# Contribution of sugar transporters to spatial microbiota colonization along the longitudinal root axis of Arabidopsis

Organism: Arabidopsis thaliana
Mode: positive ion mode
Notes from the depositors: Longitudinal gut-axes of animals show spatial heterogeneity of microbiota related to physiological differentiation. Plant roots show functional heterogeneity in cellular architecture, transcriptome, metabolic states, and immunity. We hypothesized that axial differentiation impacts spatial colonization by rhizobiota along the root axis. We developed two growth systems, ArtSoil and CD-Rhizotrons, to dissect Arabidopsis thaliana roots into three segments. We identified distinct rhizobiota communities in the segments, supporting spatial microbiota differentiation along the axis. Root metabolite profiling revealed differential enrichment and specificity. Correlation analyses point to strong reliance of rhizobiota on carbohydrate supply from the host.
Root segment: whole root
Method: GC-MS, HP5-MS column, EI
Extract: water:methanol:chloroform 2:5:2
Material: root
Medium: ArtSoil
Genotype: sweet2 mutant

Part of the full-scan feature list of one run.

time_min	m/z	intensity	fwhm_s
7.92	86.0	2.7e3	2
7.92	61.0	2.4e3	2
7.92	198.0	2.1e3	1
7.92	95.0	2.1e3	5
7.92	116.0	4.4e3	2
7.92	194.9	2.2e3	1
7.92	109.0	1.7e3	2
7.93	132.0	6.0e3	2
7.93	83.1	3.6e3	2
7.93	145.0	1.8e3	2
7.93	117.0	9.9e3	2
7.93	215.1	9.3e3	1
7.93	173.0	1.9e3	1
7.96	265.0	2.2e3	1
7.96	371.0	2.2e3	1
7.96	369.1	6.1e3	2
7.96	370.1	2.6e3	1
7.96	248.9	1.6e3	1
7.97	156.0	7.9e3	2
7.98	70.1	6.1e3	2
7.98	99.1	2.7e3	1
7.98	71.1	1.2e4	2
7.98	85.1	9.3e3	2
7.98	141.1	4.0e3	2
7.98	84.0	2.1e3	2
7.98	140.1	2.0e3	2
7.99	100.0	3.5e3	2
7.99	218.1	1.4e4	2
7.99	101.0	2.0e3	2
8.03	169.0	1.1e4	2
8.03	193.1	5.8e3	2
8.03	87.0	2.3e3	3
8.04	133.0	9.9e3	2
8.04	105.0	5.1e3	2
8.04	128.1	2.0e3	2
8.09	226.0	2.5e3	2
8.09	217.0	2.3e3	2
8.09	227.0	1.2e4	2
8.09	133.0	1.0e4	2
8.09	180.9	2.5e3	2
